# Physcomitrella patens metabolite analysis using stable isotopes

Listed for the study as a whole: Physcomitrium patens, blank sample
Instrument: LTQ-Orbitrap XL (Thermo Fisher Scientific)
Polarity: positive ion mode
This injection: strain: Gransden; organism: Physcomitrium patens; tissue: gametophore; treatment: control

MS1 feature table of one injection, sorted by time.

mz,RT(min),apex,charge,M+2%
523.171,6.55,2.2e4,-,-
578.379,6.55,2.1e4,-,-
172.170,6.55,2.0e4,-,-
1167.391,6.55,2.0e4,-,-
197.106,6.55,1.9e4,-,-
1202.428,6.55,1.9e4,-,-
1239.440,6.58,1.8e5,1,-
234.020,6.58,1.6e5,-,-
576.136,6.58,1.5e5,-,-
370.083,6.58,1.3e5,2,-
299.127,6.58,7.7e4,-,-
1351.461,6.58,6.8e4,-,-
429.076,6.58,6.1e4,-,-
400.175,6.58,5.6e4,-,-
918.253,6.58,5.2e4,-,-
750.263,6.58,5.1e4,-,-
638.669,6.58,4.4e4,-,-
436.178,6.58,4.3e4,-,-
372.118,6.58,4.1e4,-,-
269.153,6.58,3.9e4,-,-
628.230,6.58,3.8e4,-,-
560.162,6.58,3.3e4,-,-
547.146,6.58,2.0e4,-,-
879.313,6.62,1.8e5,-,-
196.059,6.62,1.4e5,-,-
682.222,6.62,1.2e5,-,-
520.170,6.62,1.1e5,-,-
196.069,6.62,1.1e5,-,-
733.262,6.62,9.7e4,-,-
1368.489,6.62,7.7e4,-,-
263.087,6.62,7.6e4,-,-
467.611,6.62,7.5e4,-,-
360.138,6.62,7.1e4,-,-
1221.429,6.62,6.3e4,-,-
360.163,6.62,5.4e4,-,-
296.553,6.62,5.3e4,-,-
605.204,6.62,5.1e4,-,-
825.273,6.62,4.7e4,-,-
362.097,6.62,4.2e4,-,-
211.552,6.62,4.0e4,-,-
279.048,6.62,3.8e4,-,-
196.094,6.62,3.5e4,-,-
166.522,6.62,2.9e4,-,-
294.041,6.62,2.0e4,-,-
460.168,6.62,1.9e4,-,-
717.259,6.65,1.7e5,1,-
700.233,6.65,1.0e5,1,-
1059.376,6.65,8.6e4,1,-
351.160,6.65,4.9e4,-,-
367.082,6.65,3.8e4,-,-
532.136,6.65,3.6e4,-,-
176.083,6.65,3.2e4,-,-
486.030,6.65,2.8e4,-,-
610.201,6.65,2.3e4,-,-
709.198,6.65,2.3e4,-,-
203.563,6.65,2.1e4,-,-
874.251,6.65,1.9e4,-,-
587.230,6.69,1.2e5,-,-
219.538,6.69,1.2e5,-,-
1171.399,6.69,1.1e5,1,19
451.110,6.69,8.3e4,2,-
267.624,6.69,7.7e4,-,-
250.074,6.69,3.9e4,-,-
900.204,6.69,3.6e4,-,-
885.249,6.69,3.2e4,-,-
945.270,6.69,3.0e4,1,-
703.194,6.69,2.9e4,2,-
272.134,6.69,2.7e4,-,-
443.124,6.69,2.0e4,-,-
1188.426,6.73,1.9e5,1,14
134.027,6.73,1.3e5,-,-
543.132,6.73,1.0e5,1,-
280.051,6.73,8.6e4,-,-
603.153,6.73,5.8e4,-,-
1350.478,6.73,5.4e4,1,-
558.088,6.73,5.0e4,-,-
1333.452,6.73,4.5e4,1,-
694.189,6.73,2.8e4,2,-
290.087,6.73,2.8e4,-,-
527.158,6.73,2.7e4,-,-
240.090,6.73,2.5e4,-,-
1024.339,6.73,2.3e4,-,-
272.065,6.73,2.2e4,-,-
865.246,6.73,2.1e4,-,-
867.238,6.77,8.5e4,1,-
175.108,6.77,5.8e4,-,-
225.060,6.77,4.5e4,-,-
113.132,6.77,3.4e4,-,-
426.130,6.77,1.9e4,-,-
224.076,6.81,1.5e5,-,-
270.118,6.81,1.3e5,-,-
442.104,6.81,1.1e5,2,-
189.039,6.81,1.1e5,-,-
462.220,6.81,7.7e4,-,-
263.016,6.81,7.3e4,-,-
207.050,6.81,6.5e4,-,-
158.003,6.81,6.5e4,-,-
705.185,6.81,6.4e4,-,-
182.985,6.81,6.4e4,-,-
295.096,6.81,5.7e4,-,-
